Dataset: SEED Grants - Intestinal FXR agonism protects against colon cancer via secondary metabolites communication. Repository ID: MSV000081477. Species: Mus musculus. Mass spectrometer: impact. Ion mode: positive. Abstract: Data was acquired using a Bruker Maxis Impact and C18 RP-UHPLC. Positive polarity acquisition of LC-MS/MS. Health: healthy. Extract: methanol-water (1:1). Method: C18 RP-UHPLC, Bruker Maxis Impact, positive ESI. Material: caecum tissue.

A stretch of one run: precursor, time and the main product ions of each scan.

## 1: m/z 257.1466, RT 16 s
118.0855; 100
140.0681; 78
197.1295; 14
139.0532; 11
195.0751; 10
144.1033; 10
137.0732; 9
142.0848; 8
179.0739; 8
84.0788; 8
174.9844; 8
137.0429; 7
140.1340; 7
184.0701; 7

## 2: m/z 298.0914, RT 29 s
152.0568; 100
153.0412; 18
135.0279; 14
195.1143; 13
104.0529; 10
226.0701; 8
237.1203; 7
298.0892; 6
120.0802; 6
234.1101; 5
111.0453; 5
236.1410; 4
255.1254; 4
123.0560; 4

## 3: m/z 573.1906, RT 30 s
298.0898; 100
226.0694; 12
299.0922; 11
208.0553; 6
280.1165; 4
300.0957; 2
262.1075; 2
138.0568; 2
227.0747; 2
152.0579; 2
137.0468; 2
299.1595; 1
300.1534; 1
278.0547; 1

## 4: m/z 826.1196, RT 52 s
622.0289; 100
188.0708; 28
623.0319; 16
205.0965; 8
189.0721; 6
624.0315; 2
622.1217; 2
146.0601; 2
558.0167; 1
159.0908; 1
540.0027; 1
477.9837; 1

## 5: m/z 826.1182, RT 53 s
622.0286; 100
188.0702; 32
623.0314; 17
205.0966; 8
189.0744; 4
146.0608; 3
624.0341; 3
144.0804; 2
540.0095; 2
159.0868; 1
477.9907; 1
206.1008; 1

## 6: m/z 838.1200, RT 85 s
622.0267; 100
217.0960; 22
144.0791; 15
623.0311; 13
218.0999; 6
540.0031; 4
145.0871; 3
527.6376; 3
372.0247; 2
604.0209; 2
296.1163; 2
216.9923; 2
624.0405; 2
626.4256; 2

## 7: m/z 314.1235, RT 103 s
120.0808; 100
149.0584; 35
121.0857; 18
146.0564; 18
279.0865; 10
105.0353; 9
148.0761; 8
171.1443; 8
196.0934; 8
131.0532; 7
164.9358; 7
172.0909; 7
268.1621; 7
140.0764; 7

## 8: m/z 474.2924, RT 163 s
187.1444; 100
215.1381; 48
188.1480; 14
286.1759; 13
143.0803; 10
216.1389; 10
189.1241; 9
136.0735; 9
142.1219; 6
86.0957; 5
143.1129; 4
185.1279; 4
339.1997; 4
120.0813; 4

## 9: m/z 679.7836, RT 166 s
150.0773; 100
362.0860; 68
151.0794; 15
363.0885; 12
456.7207; 12
457.2221; 10
622.0288; 9
377.1466; 8
679.7742; 6
399.1242; 6
187.1050; 5
663.2936; 4
134.0545; 4
457.7198; 4

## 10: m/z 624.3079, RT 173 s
622.0285; 100
540.0058; 13
477.9905; 5
558.0154; 5
475.9925; 4
393.9698; 4
455.9861; 3
415.9722; 3
413.9765; 2
331.9527; 2
541.0083; 2
351.9581; 2
289.9422; 1

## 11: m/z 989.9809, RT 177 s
989.9836; 100
268.1654; 74
286.1751; 46
197.1285; 31
385.2440; 26
215.1393; 24
231.0974; 23
187.1420; 18
917.4404; 16
916.9438; 15
952.4609; 14
916.4529; 13
357.2477; 13
258.1057; 13

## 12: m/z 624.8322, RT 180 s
622.0283; 100
623.0317; 23
540.0051; 13
477.9892; 5
558.0156; 4
393.9695; 3
541.0090; 3
475.9938; 3
455.9859; 2
415.9730; 2
413.9754; 2
331.9537; 2
351.9612; 1

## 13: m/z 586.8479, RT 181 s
215.1390; 100
586.8449; 41
243.1346; 19
216.1454; 17
143.1173; 16
558.0215; 15
489.3058; 13
577.8459; 13
313.2209; 12
329.1872; 12
186.1238; 11
274.0934; 10
256.1999; 10
343.1968; 10

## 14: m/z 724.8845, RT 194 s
263.1389; 100
235.1447; 99
227.1004; 30
136.0745; 25
264.1386; 22
544.7820; 21
544.2803; 21
328.1491; 15
661.3372; 14
199.1075; 14
427.2217; 13
383.1895; 11
137.0777; 11
622.0243; 11

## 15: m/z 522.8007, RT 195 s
143.1180; 100
215.1392; 89
197.1266; 42
361.2099; 32
228.1329; 19
171.1135; 18
272.1589; 17
216.1382; 17
159.0781; 16
201.1223; 16
225.1211; 15
308.1606; 15
290.1714; 14
170.1155; 12

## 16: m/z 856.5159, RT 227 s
442.2617; 100
311.1675; 53
212.1050; 37
543.3171; 37
412.2217; 34
136.0752; 33
314.2042; 26
215.1375; 23
129.1015; 22
725.4199; 21
199.1059; 20
443.2653; 19
856.5053; 17
726.4218; 17

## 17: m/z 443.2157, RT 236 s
177.0541; 100
145.0273; 39
250.1450; 20
267.1718; 17
178.0567; 8
146.0337; 6
137.0600; 6
149.0587; 6
172.1169; 4
179.0759; 4
395.1063; 3
353.1276; 3
147.0445; 3
244.0948; 3

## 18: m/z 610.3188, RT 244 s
216.0984; 100
229.1182; 41
187.0710; 22
329.1802; 20
212.0915; 18
242.1515; 17
528.2823; 16
313.1842; 16
120.0835; 15
233.1637; 14
457.2422; 14
369.1785; 13
191.1189; 12
246.1422; 12

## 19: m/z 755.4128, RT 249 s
217.1365; 100
169.1323; 30
197.1296; 27
245.1304; 22
650.3625; 18
218.1481; 16
344.1470; 15
172.1132; 14
316.1665; 12
425.2328; 12
674.0413; 8
650.0244; 8
129.1007; 8
653.3469; 8

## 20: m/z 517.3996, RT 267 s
517.4006; 100
448.3406; 57
430.3281; 19
449.3493; 11
412.3225; 7
515.3366; 5
112.0771; 5
110.0678; 4
133.0670; 3
231.1299; 3
298.1808; 3
515.3955; 3
515.2818; 3
227.1799; 3

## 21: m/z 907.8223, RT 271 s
471.2918; 100
685.4285; 32
499.2484; 23
240.1685; 22
120.0815; 21
204.1350; 21
147.1158; 19
797.4130; 19
136.0775; 18
357.1825; 17
244.0952; 17
612.3319; 17
399.2287; 17
197.1288; 14

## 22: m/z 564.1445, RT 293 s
564.1448; 100
505.1322; 51
506.1346; 18
562.1523; 6
507.1385; 4
503.1361; 3
446.1170; 2
447.1181; 2
504.1335; 1
129.1066; 1
413.3083; 1
444.1371; 1
546.1319; 1

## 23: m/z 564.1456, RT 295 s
564.1448; 100
505.1320; 52
506.1346; 17
562.1498; 4
446.1192; 3
503.1369; 3
507.1373; 3
447.1216; 1
504.1370; 1

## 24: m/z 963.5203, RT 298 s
171.1138; 100
120.0825; 43
963.5074; 40
136.0750; 39
892.4655; 34
86.0972; 32
143.1168; 29
129.1045; 26
284.1954; 24
110.0716; 22
770.4583; 22
892.2231; 19
169.0983; 18
282.1778; 18

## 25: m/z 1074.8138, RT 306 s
244.1281; 100
170.0577; 59
186.0750; 31
120.0815; 29
357.2080; 28
204.0875; 26
110.0672; 25
138.0541; 18
203.1178; 18
339.1335; 17
147.0770; 17
385.2033; 16
129.1015; 15
231.1104; 15

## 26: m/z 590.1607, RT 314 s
590.1607; 100
531.1474; 54
532.1496; 20
588.1650; 6
472.1341; 4
529.1525; 4
533.1524; 4
473.1385; 1
530.1558; 1
517.1299; 1
518.1371; 1

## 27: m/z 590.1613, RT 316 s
590.1601; 100
531.1473; 53
532.1508; 17
588.1656; 6
472.1336; 3
529.1507; 3
533.1526; 3
530.1525; 1
473.1357; 1
517.1340; 1

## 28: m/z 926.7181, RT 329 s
926.7179; 100
120.0816; 11
159.0885; 7
141.1046; 7
136.0739; 7
155.0809; 6
110.0723; 5
435.2072; 5
169.0991; 5
129.1032; 4
258.1396; 4
84.0479; 4
226.0800; 4
923.0091; 4

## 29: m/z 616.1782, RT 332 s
616.1765; 100
557.1642; 35
558.1660; 13
614.1782; 6
559.1692; 2
555.1676; 2
498.1527; 1
556.1630; 1
544.1520; 1
543.1462; 1
499.1500; 1

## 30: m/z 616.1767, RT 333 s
616.1761; 100
557.1633; 46
558.1664; 15
614.1818; 6
559.1677; 3
555.1683; 3
498.1496; 3
556.1683; 1
543.1482; 1
499.1496; 1

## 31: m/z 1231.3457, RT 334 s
615.1700; 100
1231.3447; 58
616.1740; 56
571.1777; 20
617.1730; 12
572.1847; 9
1229.3527; 8
613.1692; 6
597.1536; 5
498.1538; 5
618.1829; 4
204.0861; 4
560.1529; 3
614.1815; 3

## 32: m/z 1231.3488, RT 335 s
615.1678; 100
1231.3425; 54
616.1725; 51
571.1771; 19
617.1716; 10
1229.3555; 9
613.1748; 7
572.1808; 6
597.1653; 5
498.1577; 4
614.1793; 3
569.1705; 3
499.1486; 3
170.0559; 2

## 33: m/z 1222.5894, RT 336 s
616.1767; 100
617.1780; 33
618.1843; 10
614.1857; 4
634.1833; 3
126.0535; 2
615.1762; 1
635.1949; 1
211.1175; 1
171.0698; 1
617.2753; 1
209.1410; 1
204.1107; 1
619.1968; 1

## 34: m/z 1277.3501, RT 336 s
615.1665; 100
1231.3534; 71
1232.3469; 63
616.1734; 59
617.1833; 26
1233.3442; 22
571.1772; 20
1229.3716; 10
613.1651; 8
1230.3666; 8
120.0798; 7
572.1769; 7
1234.3536; 6
129.1015; 6

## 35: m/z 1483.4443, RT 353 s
1483.4579; 100
414.2329; 54
173.1265; 36
216.0974; 31
531.2393; 28
331.1240; 27
446.1547; 27
628.2599; 25
741.3532; 22
357.2126; 20
572.3134; 20
759.3552; 18
1057.5310; 18
731.3561; 18

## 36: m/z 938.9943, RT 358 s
173.1286; 100
201.1230; 45
201.0858; 32
446.1509; 31
341.2199; 29
242.1492; 26
529.2619; 24
228.1335; 24
578.7969; 21
493.7391; 20
759.3558; 20
741.3417; 19
614.3134; 17
531.2409; 17

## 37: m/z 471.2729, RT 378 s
299.2570; 100
300.2599; 24
219.1370; 11
155.0131; 8
187.1475; 8
147.1157; 8
183.1017; 8
109.1051; 7
204.1831; 7
233.1525; 7
189.1597; 6
191.1758; 6
140.0781; 6
217.1559; 6

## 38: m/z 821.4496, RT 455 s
785.4265; 100
786.4310; 58
581.2333; 37
297.1265; 27
580.2344; 26
787.4351; 25
598.2548; 12
378.2980; 10
296.1147; 9
582.2449; 9
346.2461; 7
593.2455; 7
298.1407; 6
579.2205; 6

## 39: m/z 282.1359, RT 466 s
222.1150; 100
252.1239; 50
215.1063; 36
214.0986; 35
231.1202; 29
207.0918; 29
208.0998; 27
229.1213; 24
223.1210; 18
216.1153; 13
221.1101; 9
234.1144; 9
202.1016; 9
228.0961; 8

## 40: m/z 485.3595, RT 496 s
485.3600; 100
187.0359; 52
467.3200; 6
483.3185; 6
188.0384; 5
189.0458; 4
319.2544; 4
185.0125; 4
270.8756; 4
468.3188; 3
172.9898; 3
191.0039; 3
171.0142; 3
169.0502; 3

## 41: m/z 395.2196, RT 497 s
174.9907; 100
189.0052; 91
170.9942; 56
148.9624; 52
86.0986; 52
191.0018; 47
177.0027; 46
203.0190; 42
131.0017; 39
185.0109; 35
116.9839; 31
187.0311; 29
116.9713; 29
181.0538; 27

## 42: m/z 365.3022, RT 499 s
365.3004; 100
187.0090; 17
363.2991; 14
140.9890; 14
185.0114; 12
142.9981; 10
174.9895; 10
157.0148; 9
130.9982; 9
87.0474; 9
150.9796; 9
181.0163; 9
225.0577; 8
172.0030; 7

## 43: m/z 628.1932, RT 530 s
355.0711; 100
225.0429; 63
285.0103; 61
223.0643; 56
299.0638; 51
359.0316; 27
356.0712; 25
303.0187; 24
357.0723; 21
300.0584; 19
371.1017; 17
373.0810; 16
429.0883; 15
286.0102; 14

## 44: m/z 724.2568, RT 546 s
683.2331; 100
684.2352; 44
685.2288; 43
686.2346; 15
667.2014; 9
685.2935; 6
627.1736; 5
101.0717; 4
703.2624; 3
701.2476; 3
190.9009; 3
359.0461; 3
415.0971; 3
683.1553; 3

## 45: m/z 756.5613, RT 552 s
756.5610; 100
528.3167; 2
245.1517; 1
189.0787; 1
652.2234; 1
428.2195; 1
255.0788; 1
184.0726; 1
124.0752; 1
424.2879; 1
577.5142; 1
159.9842; 1
285.8048; 1
354.2268; 1

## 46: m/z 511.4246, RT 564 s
511.4261; 100
142.9383; 14
386.2716; 3
493.4220; 2
137.1360; 2
160.9512; 2
481.8474; 2
492.5586; 1
173.1213; 1
232.1436; 1
173.0474; 1
278.0466; 1
337.1112; 1
494.4474; 1

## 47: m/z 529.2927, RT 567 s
142.9382; 100
270.2769; 16
242.2423; 10
143.9448; 10
282.0966; 9
241.2356; 9
492.4735; 8
226.2474; 8
526.5190; 8
214.9766; 8
240.2309; 8
373.7975; 8
510.4994; 7
302.2529; 7

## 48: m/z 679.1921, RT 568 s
142.9379; 100
538.5184; 54
539.5209; 33
264.8431; 17
175.1468; 10
326.3010; 10
522.5138; 10
527.2858; 8
132.1014; 8
511.2837; 7
330.9987; 7
593.4671; 7
282.2964; 7
167.0202; 6

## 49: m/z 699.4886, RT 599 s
699.4888; 100
669.4786; 74
427.2521; 31
670.4872; 30
287.1954; 11
457.2633; 10
671.4827; 9
554.4447; 7
428.2563; 6
286.2156; 5
615.5040; 5
116.0088; 4
288.1961; 3
369.2435; 3

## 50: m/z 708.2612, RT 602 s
667.2363; 100
669.2307; 50
668.2400; 46
670.2326; 12
685.2432; 9
651.2006; 9
671.2132; 7
653.1956; 6
667.7370; 6
687.2430; 5
652.2151; 5
668.7411; 5
686.2473; 4
383.0807; 4

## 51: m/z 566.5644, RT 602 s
566.5653; 100
282.2792; 10
564.5430; 10
264.2695; 7
203.0224; 5
275.1783; 3
190.9042; 3
230.0443; 3
240.0953; 2
133.0236; 2
165.0991; 2
562.5623; 2
291.1476; 2
430.3564; 2

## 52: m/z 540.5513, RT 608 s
540.5486; 100
142.9386; 13
538.5343; 5
140.0876; 5
142.9217; 5
160.0323; 3
262.8272; 3
228.0849; 3
201.0391; 3
264.2686; 3
365.1647; 3
294.0254; 3

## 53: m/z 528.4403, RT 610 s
528.4420; 100
111.0643; 8
122.0988; 8
177.1700; 7
297.1105; 7
190.1131; 7
284.8219; 7
207.2113; 7
265.2720; 7
191.9035; 7
128.0646; 6
132.9836; 6
247.1266; 5
511.4553; 5

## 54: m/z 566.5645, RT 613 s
566.5658; 100
300.2887; 15
282.2783; 14
266.2808; 12
284.2957; 8
552.5316; 8
284.8126; 8
534.5204; 8
564.5582; 7
310.3124; 6
265.2703; 6
263.2513; 5
550.5201; 5
532.5486; 5

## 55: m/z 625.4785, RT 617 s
622.0287; 100
623.0327; 47
625.4806; 21
540.0078; 11
477.9901; 8
558.0161; 8
541.0088; 7
393.9681; 5
455.9941; 3
413.9795; 3
475.9981; 3
351.9640; 2
478.9945; 2
415.9702; 2

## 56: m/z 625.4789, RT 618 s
622.0276; 100
623.0306; 45
625.4780; 12
540.0071; 11
477.9890; 8
558.0170; 5
413.9755; 4
475.9900; 4
478.9912; 4
393.9667; 4
351.9565; 3
455.9856; 3
457.9849; 2
541.0043; 2

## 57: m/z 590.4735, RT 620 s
590.4752; 100
262.2483; 17
587.5499; 10
282.2812; 7
203.1478; 6
271.9597; 5
311.1599; 5
361.2722; 5
179.0971; 5
232.0958; 5
307.3194; 4
311.0747; 4
572.5537; 4
573.4720; 4

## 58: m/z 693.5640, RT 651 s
693.5641; 100
353.2632; 12
190.8996; 3
354.2650; 2
364.2893; 2
396.0888; 2
355.2738; 2
115.0385; 2
122.1045; 2
174.1553; 2
258.8173; 1
457.1794; 1
547.0040; 1
363.2893; 1

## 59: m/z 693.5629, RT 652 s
693.5626; 100
353.2666; 9
354.2685; 5
311.2937; 4
191.0342; 4
413.2143; 3
401.1356; 3
263.0582; 3
363.2846; 3
288.0861; 3
243.8463; 3
623.0017; 3
314.2850; 3

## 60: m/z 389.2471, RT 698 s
389.2490; 100
387.2342; 25
175.0307; 8
237.1113; 7
301.0586; 7
214.1034; 7
187.0291; 6
217.1118; 6
145.1009; 5

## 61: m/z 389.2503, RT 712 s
389.2511; 100
387.2347; 36
387.2776; 17
387.2016; 12
332.1623; 7
269.1175; 5
330.1711; 5
387.4026; 5
147.0996; 5
215.1204; 5

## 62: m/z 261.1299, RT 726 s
261.1302; 100
149.0645; 7
96.0436; 6
179.1068; 6
121.0656; 6
203.0828; 6
202.0896; 6
175.0881; 6
219.0546; 5
219.1232; 5
189.0884; 5
125.1057; 5
133.0686; 5
143.9845; 4

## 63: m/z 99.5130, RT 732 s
76.9387; 100
83.9381; 71
74.9407; 65

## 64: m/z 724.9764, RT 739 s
701.9615; 100
703.9639; 38
683.9536; 25
681.9543; 20
711.9564; 15
702.9653; 15
602.0212; 11
582.0169; 7
685.9448; 6
637.9452; 6
704.9639; 4
684.9554; 4
713.9791; 4
663.9491; 3

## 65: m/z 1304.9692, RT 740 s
701.9604; 100
703.9587; 43
1304.9675; 22
683.9486; 18
702.9667; 18
711.9553; 11
685.9493; 8
713.9522; 5
704.9592; 4
684.9531; 3
681.9434; 2
712.9595; 2
204.0907; 1
1074.1914; 1

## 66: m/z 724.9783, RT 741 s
701.9593; 100
703.9611; 36
683.9509; 18
681.9511; 15
711.9570; 15
702.9625; 11
713.9575; 8
602.0280; 7
724.9740; 6
582.0168; 6
704.9695; 6
712.9522; 4
685.9530; 4
661.9460; 3

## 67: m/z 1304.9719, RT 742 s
701.9621; 100
703.9595; 47
683.9521; 21
1304.9746; 17
702.9628; 17
711.9593; 9
685.9507; 8
713.9520; 4
704.9655; 3
602.0247; 3
712.9635; 2
684.9606; 2
264.8734; 2
282.8910; 2
